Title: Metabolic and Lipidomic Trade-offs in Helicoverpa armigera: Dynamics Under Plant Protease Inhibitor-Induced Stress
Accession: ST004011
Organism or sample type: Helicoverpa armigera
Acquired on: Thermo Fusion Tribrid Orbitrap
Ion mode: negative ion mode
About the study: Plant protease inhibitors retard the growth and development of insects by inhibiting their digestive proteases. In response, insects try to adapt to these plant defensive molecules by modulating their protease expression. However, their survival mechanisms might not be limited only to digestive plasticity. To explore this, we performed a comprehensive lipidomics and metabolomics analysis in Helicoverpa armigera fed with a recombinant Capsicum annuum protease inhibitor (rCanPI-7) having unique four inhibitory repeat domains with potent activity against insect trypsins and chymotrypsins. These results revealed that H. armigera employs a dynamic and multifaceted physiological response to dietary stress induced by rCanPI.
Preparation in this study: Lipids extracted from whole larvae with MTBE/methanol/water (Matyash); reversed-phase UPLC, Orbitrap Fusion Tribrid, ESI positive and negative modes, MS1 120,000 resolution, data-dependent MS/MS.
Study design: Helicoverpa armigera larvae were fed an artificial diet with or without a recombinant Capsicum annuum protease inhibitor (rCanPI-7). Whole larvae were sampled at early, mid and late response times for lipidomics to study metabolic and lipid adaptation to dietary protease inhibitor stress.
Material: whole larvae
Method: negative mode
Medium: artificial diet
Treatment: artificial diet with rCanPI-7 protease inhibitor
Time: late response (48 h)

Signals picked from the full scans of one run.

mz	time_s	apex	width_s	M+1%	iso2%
236.1054	779	1.9e4	145	-	-
959.7561	780	9.5e4	14	66	-
835.6550	780	6.0e4	18	47	-
724.6113	780	2.3e4	32	-	-
631.5081	780	2.0e4	11	51	-
642.5599	780	1.9e4	18	45	-
1097.5321	780	1.4e4	43	-	-
994.5984	782	6.6e4	24	51	18
850.5944	782	5.9e4	14	50	-
894.5811	782	4.9e4	16	52	-
931.7249	782	3.2e4	13	78	-
423.4209	782	2.8e4	9	-	-
849.5991	782	1.9e4	32	-	-
1164.5158	782	1.7e4	42	-	-
903.6425	782	1.7e4	16	64	-
916.5841	782	1.1e4	20	-	-
917.5865	782	1.1e4	32	-	-
1054.5564	782	1.1e4	14	-	-
1144.5696	782	1.1e4	22	-	-
754.6572	784	7.9e4	16	50	12
957.7403	784	4.4e4	16	62	-
947.7118	784	1.6e4	18	78	-
1009.6031	784	1.6e4	33	-	-
699.5896	784	1.5e4	24	-	-
816.5662	784	1.1e4	9	-	-
873.6277	786	6.9e4	33	42	-
1062.5862	786	3.7e4	24	58	24
941.6151	786	3.2e4	33	45	-
918.5822	786	2.7e4	16	42	-
962.5687	786	2.6e4	16	55	-
848.5959	786	2.0e4	24	-	-
986.5698	786	1.8e4	16	56	-
978.7569	786	1.4e4	49	-	-
1004.7699	786	1.3e4	13	-	-
984.5685	786	1.2e4	31	81	-
1198.5608	786	1.1e4	16	-	-
795.6174	786	1.1e4	14	-	-
1077.5903	786	1.1e4	23	-	-
800.6184	788	4.0e4	13	-	-
1130.5733	788	3.0e4	22	47	-
1030.5557	788	1.7e4	18	54	-
744.6278	788	1.6e4	15	59	-
698.5860	788	1.6e4	9	-	-
443.2477	788	1.4e4	7	-	-
699.6345	788	1.3e4	22	-	-
678.6048	788	1.2e4	11	-	-
563.4661	788	1.1e4	11	-	-
1098.5426	788	1.1e4	22	-	-
1057.6213	788	1.0e4	9	-	-
674.5865	789	8.1e4	13	45	25
728.6421	789	7.6e4	13	50	-
696.6154	789	7.2e4	15	44	-
784.6231	789	7.1e4	15	52	-
708.6153	789	5.9e4	15	48	-
724.6467	789	3.0e4	17	48	-
752.6027	789	2.4e4	16	-	-
644.5760	789	2.1e4	15	55	-
718.6129	789	1.9e4	11	-	-
656.5751	791	7.1e4	11	47	25
915.6422	791	6.4e4	17	52	16
686.5865	791	2.0e4	11	51	-
1051.6174	791	1.6e4	19	60	-
852.6088	791	1.5e4	21	-	-
780.5806	791	1.4e4	7	-	-
734.5926	791	1.4e4	10	-	-
295.1827	791	1.1e4	68	-	-
1119.6041	791	1.0e4	11	-	-
983.6295	793	3.3e4	19	53	-
859.6541	793	2.2e4	17	54	-
339.2002	793	1.8e4	112	-	-
875.6377	793	1.0e4	16	-	-
826.6334	795	5.4e4	12	52	-
914.6092	795	2.4e4	21	54	-
820.6074	795	1.6e4	28	58	-
829.5529	795	1.4e4	17	-	-
894.6204	795	1.4e4	13	-	-
768.6727	797	3.6e4	13	58	-
698.6317	797	3.0e4	22	-	-
886.6341	797	2.2e4	21	-	-
982.5954	797	1.7e4	15	-	-
1021.6063	797	1.5e4	21	51	-
909.7401	797	1.4e4	10	-	-
710.6309	799	1.1e5	13	50	-
738.6621	799	6.5e4	12	51	-
961.7712	799	6.2e4	13	56	-
935.7561	799	6.0e4	15	65	17
658.5917	799	4.7e4	12	40	25
700.6020	799	3.4e4	13	62	20
923.7119	799	2.9e4	13	68	-
950.7307	799	2.6e4	15	47	-
949.7274	799	2.4e4	19	-	-
988.7722	799	1.4e4	11	-	-
980.7687	799	1.1e4	13	-	-
897.6315	801	6.6e4	20	48	-
933.7406	801	5.9e4	17	63	-
712.6473	801	5.3e4	20	42	-
742.6573	801	3.3e4	13	59	-
965.6188	801	2.7e4	22	65	-
953.6194	801	2.1e4	19	-	-
1033.6055	801	1.9e4	18	45	-
387.1144	803	1.1e5	100	-	-
680.6201	803	5.8e4	13	-	-
659.5391	803	2.0e4	11	-	-
1101.5934	803	1.3e4	20	54	-
309.1707	805	4.5e4	116	-	-
669.5680	805	2.1e4	11	34	-
1059.6365	805	1.2e4	14	76	-
446.9058	806	2.0e4	76	-	-
582.8811	806	1.4e4	64	-	-
401.2908	806	1.0e4	90	-	-
783.6299	808	8.7e4	11	55	-
849.6704	808	5.6e4	20	64	18
739.6404	808	3.1e4	11	71	-
910.6154	808	1.9e4	25	-	-
851.6176	808	1.7e4	12	-	-
491.3595	808	1.7e4	92	-	-
261.1343	808	1.3e4	123	-	-
660.5423	808	1.2e4	9	-	-
739.5888	808	1.1e4	11	-	-
842.6282	810	6.7e4	37	52	-
782.6883	810	3.9e4	12	42	-
693.5829	810	3.0e4	14	47	-
707.5987	810	2.7e4	12	43	-
378.9182	810	2.0e4	78	-	-
872.6396	810	1.9e4	20	-	-
917.6582	810	1.3e4	18	62	-
772.6594	810	1.2e4	11	58	-
819.6602	812	6.0e4	18	51	15
860.8474	812	4.6e4	38	-	-
724.6465	812	4.1e4	12	41	-
682.6361	812	3.6e4	12	46	-
928.8347	812	2.5e4	38	-	-
454.9269	812	2.2e4	68	-	-
774.7994	812	2.2e4	23	-	-
752.6777	812	2.0e4	11	56	-
810.6383	812	1.9e4	11	-	-
753.6044	812	1.3e4	12	66	-
756.6727	814	4.3e4	12	49	15
341.1089	814	4.2e4	127	-	-
468.8966	814	2.7e4	70	-	-
706.8118	814	2.4e4	46	-	-
672.8593	814	1.8e4	43	-	-
332.9218	814	1.3e4	76	-	-
740.8468	814	1.3e4	37	-	-
714.6175	814	1.1e4	11	-	-
694.6357	815	9.1e4	12	42	12
379.2685	815	3.0e4	79	-	-
726.6628	815	2.7e4	16	43	-
377.0855	815	1.9e4	72	-	-
514.8932	815	1.7e4	74	-	-
873.6697	815	1.7e4	18	47	-
840.7898	815	1.7e4	30	-	-
409.3111	815	1.7e4	86	-	-
388.1178	815	1.7e4	116	-	-
964.7713	815	1.5e4	11	-	-
647.8599	815	1.3e4	62	-	-
951.7432	815	1.3e4	16	-	-
828.6490	815	1.3e4	14	-	-
861.6699	815	1.2e4	21	63	-
746.6440	815	1.2e4	12	60	-
455.1018	817	5.0e4	86	19	-
523.5095	817	4.5e4	11	36	-
785.6457	817	3.1e4	12	69	-
536.8842	817	3.1e4	67	-	-
918.8062	817	2.4e4	33	-	-
990.7885	817	1.9e4	14	44	-
626.7987	817	1.6e4	23	-	-
591.0767	817	1.2e4	74	-	-
311.1686	817	1.2e4	101	-	-
662.8305	817	1.1e4	36	-	-
842.7871	817	1.1e4	46	-	-
861.8510	817	1.0e4	27	-	-
792.8602	819	7.7e4	48	17	8
782.8313	819	6.8e4	35	14	34
648.8528	819	4.0e4	62	14	-
850.8186	819	3.9e4	35	17	41
638.8244	819	3.2e4	42	-	-
604.8718	819	2.2e4	69	-	-
400.9092	819	2.0e4	76	-	-
526.8554	819	1.4e4	60	-	-
986.7934	819	1.3e4	29	-	-
963.7830	819	1.3e4	31	-	-
996.8221	819	1.1e4	32	-	-
714.8438	821	9.1e4	49	14	34
636.8276	821	5.1e4	50	-	-
704.8150	821	3.9e4	38	-	-
818.6280	821	3.0e4	21	43	-
605.8878	821	2.4e4	62	-	-
522.9145	821	1.8e4	70	-	-
265.1480	821	1.3e4	108	-	-
908.7770	821	1.1e4	33	-	-
595.8591	821	1.1e4	46	-	-
796.7040	821	1.1e4	9	-	-
696.7834	821	1.0e4	29	-	-
899.6473	822	5.1e4	20	48	-
377.2727	822	4.1e4	104	-	-
570.8368	822	4.0e4	58	-	-
996.6135	822	2.7e4	24	60	-
772.8026	822	2.6e4	37	-	-
967.6345	822	2.3e4	22	61	-
523.0891	822	2.2e4	74	-	-
770.6883	822	2.0e4	9	48	-
673.8753	822	1.6e4	41	-	-
527.8714	822	1.6e4	58	-	-
405.2030	822	1.5e4	60	-	-
458.8679	822	1.5e4	63	-	-
694.7864	822	1.4e4	16	-	-
594.8428	822	1.3e4	67	-	-
1132.5883	822	1.1e4	24	74	-
696.6518	824	5.6e4	11	48	14
738.6620	824	3.9e4	12	54	-
740.6782	824	3.1e4	15	44	-
766.6933	824	2.4e4	11	54	-
1064.6007	824	2.0e4	22	-	-
1035.6210	824	1.9e4	17	42	-
728.6327	824	1.3e4	9	-	-
628.7959	824	1.1e4	30	-	-
686.6225	824	1.1e4	7	-	-
1103.6090	824	1.0e4	17	59	-
928.6261	826	5.5e4	24	52	20
835.6272	826	2.4e4	19	23	-
439.8882	826	1.3e4	70	-	-
708.6513	828	3.2e4	15	56	-
1065.6040	830	1.0e4	19	-	-
755.6775	831	1.4e4	13	-	-
794.6220	833	8.8e4	13	65	19
710.6673	834	2.3e4	11	46	-
443.8972	834	1.9e4	55	-	-
752.6776	834	1.4e4	13	60	-
992.8045	834	1.1e4	16	78	-
912.6309	836	3.1e4	21	65	17
367.9063	836	2.3e4	90	-	-
784.7038	836	2.0e4	10	45	-
754.6935	836	1.5e4	14	48	-
371.9009	836	1.3e4	83	-	-
780.7087	836	1.2e4	11	36	-
722.6669	837	3.8e4	13	45	-
980.6181	837	2.1e4	16	51	-
341.1456	837	1.6e4	104	-	-
312.9728	837	1.1e4	97	-	-
429.1505	839	1.4e4	77	-	-
901.6599	841	1.3e4	40	47	-
886.6541	844	9.2e4	26	52	18
833.6755	844	3.7e4	23	57	19
954.6415	844	2.4e4	26	61	-
1022.6290	844	1.2e4	26	69	-
310.9309	844	1.2e4	81	-	-
361.1631	845	4.3e4	105	-	-
299.9190	845	1.6e4	97	-	-
375.9099	845	1.3e4	69	-	-
394.9710	845	1.1e4	65	-	-
724.6828	846	2.8e4	13	51	-
249.9638	846	1.5e4	70	-	-
435.8937	846	1.5e4	76	-	-
390.8804	846	1.0e4	57	-	-
768.7090	848	1.9e4	13	58	-
253.1445	848	1.3e4	118	-	-
736.6826	849	1.6e4	12	56	-
230.8998	849	1.1e4	61	-	-
462.9588	849	1.0e4	61	-	-
794.7242	849	1.0e4	13	-	-
521.9135	850	4.6e4	67	-	-
1132.6809	850	2.4e4	11	58	23
228.9028	850	1.9e4	43	-	-
323.9091	850	1.5e4	52	-	-
490.8236	850	1.5e4	52	-	-
774.7993	850	1.2e4	12	-	-
444.8908	852	9.0e4	61	7	3
500.8525	852	7.0e4	56	10	59
376.9035	852	6.9e4	65	-	-
308.9161	852	6.4e4	65	8	-
432.8650	852	6.4e4	57	-	-
580.8655	852	6.0e4	64	-	-
568.8400	852	5.8e4	62	-	-
434.8620	852	3.8e4	57	-	-
469.9127	852	3.5e4	67	-	-
401.9253	852	3.4e4	67	-	-
240.9286	852	3.3e4	69	-	-
298.8872	852	3.1e4	59	-	-
537.9002	852	2.7e4	66	-	-
783.7085	852	2.3e4	11	-	-
459.8840	852	1.8e4	59	-	-
265.9506	852	1.8e4	65	-	-
558.8110	852	1.7e4	50	-	-
492.8205	852	1.7e4	12	-	-
560.8081	852	1.4e4	10	-	-
422.8363	852	1.4e4	42	-	-
354.8488	852	1.1e4	26	-	-
288.8585	852	1.0e4	52	-	-
364.8775	854	5.3e4	55	-	-
366.8746	854	3.4e4	54	-	-
738.6985	854	1.8e4	8	41	-
391.8966	854	1.7e4	59	-	-
424.8332	854	1.4e4	12	-	-
507.8756	854	1.2e4	72	-	-
286.8614	854	1.2e4	46	-	-
530.9460	854	1.2e4	28	-	-
238.9316	855	1.1e5	67	-	-
338.1972	855	4.9e4	113	-	-
296.8901	855	4.8e4	57	-	-
333.9380	855	3.2e4	69	-	-
268.9830	855	1.3e4	98	-	-
872.7707	855	1.1e4	8	59	-
360.9741	855	1.0e4	67	-	-
750.6977	857	1.6e4	9	59	-
325.1842	857	1.4e4	95	-	-
303.0571	861	1.5e4	68	-	-
1134.6959	866	1.2e4	10	63	-
811.7396	866	1.1e4	10	-	-
752.7138	867	1.3e4	8	-	-
257.0517	868	2.7e4	72	-	-
333.9380	870	1.0e4	4	-	-
367.0516	870	1.0e4	81	-	-
374.9063	870	4.4e4	8	-	-
764.7135	870	1.0e4	5	39	-
442.8936	871	3.3e4	7	-	-
588.8973	871	1.9e4	6	-	-
345.1040	871	3.0e4	65	-	-
376.9034	871	1.3e4	8	-	-
510.8810	871	1.2e4	6	-	-
920.7459	877	1.3e4	12	-	-
919.7423	882	2.2e4	13	-	-
947.7734	891	4.6e4	14	73	-
949.7803	894	1.1e4	14	-	-
826.5601	896	1.5e4	6	-	-
961.7888	897	1.6e4	11	-	-
828.5760	897	1.0e4	9	-	-
932.7820	898	1.4e4	7	-	-
931.7785	901	1.9e4	10	-	-
962.7924	901	1.0e4	12	-	-
975.8046	903	8.9e4	10	60	23
990.8236	909	1.3e4	15	-	-
989.8202	912	2.1e4	16	-	-
959.8098	912	2.2e4	14	-	-
960.8132	916	1.5e4	12	-	-
1004.8398	917	1.9e4	15	-	-
1003.8361	919	3.1e4	11	-	-
1017.8520	920	1.2e4	10	76	-
987.8427	926	1.1e4	15	-	-
299.0988	929	5.2e4	42	9	-
915.6898	930	1.8e4	44	40	-
268.9833	933	1.1e4	83	-	-
914.6863	935	3.0e4	45	-	-
367.0522	939	1.0e4	44	-	-
338.1977	941	5.4e4	85	-	-
341.1460	943	1.4e4	78	-	-
339.2008	945	1.7e4	123	-	-
253.1449	945	1.6e4	78	-	-
298.8879	948	5.0e4	119	-	-
356.8467	951	1.8e4	95	-	-
342.9698	951	1.4e4	122	-	-
828.5784	951	1.2e4	125	-	-
366.8754	953	5.7e4	118	-	-
492.8219	953	3.6e4	103	-	-
286.8620	953	1.7e4	100	-	-
362.1673	955	1.1e4	99	-	-
482.7931	955	1.1e4	82	-	-
230.9003	957	1.9e4	118	-	-
308.9168	958	9.6e4	134	6	-
381.8687	958	1.0e4	69	-	-
361.1638	960	4.7e4	137	-	-
228.9033	960	3.0e4	117	-	-
288.8592	960	1.7e4	105	-	-
548.7839	960	1.2e4	86	-	-
329.2339	960	1.1e4	125	-	-
420.2512	962	1.3e4	131	-	-
312.9731	962	1.0e4	70	-	-
368.8724	962	1.0e4	76	-	-
364.8783	964	8.3e4	119	-	-
422.8374	964	2.9e4	101	-	-
409.3120	964	2.1e4	120	-	-
391.8975	966	2.7e4	112	-	-
378.9189	966	1.1e4	104	-	-
434.8631	967	8.5e4	113	-	-
966.7384	967	1.5e4	106	-	-
394.9719	967	1.4e4	129	-	-
461.8821	967	1.2e4	100	-	-
652.8030	967	1.1e4	102	-	-
628.7973	969	5.2e4	104	-	-
490.8249	969	3.7e4	107	-	-
354.8496	969	1.7e4	94	-	-
754.7438	969	1.7e4	97	-	-
570.8384	971	1.1e5	114	-	-
626.8003	971	6.0e4	105	-	-
764.7726	971	4.2e4	105	-	-
616.7713	971	1.6e4	97	-	-
562.8063	971	1.4e4	105	-	-
830.5945	971	1.4e4	112	-	-
517.8438	973	1.5e4	102	-	-
494.8189	973	1.3e4	103	-	-
587.8284	973	1.0e4	91	-	-
898.7510	975	2.7e4	104	-	-
968.7354	975	1.7e4	104	-	-
550.7807	975	1.6e4	102	-	-
529.8696	975	1.5e4	93	-	-
890.7191	975	1.3e4	75	-	-
876.8229	975	1.1e4	21	-	-
888.7219	975	1.0e4	80	-	-
504.8476	976	2.0e4	114	-	-
424.8344	978	2.6e4	104	-	-
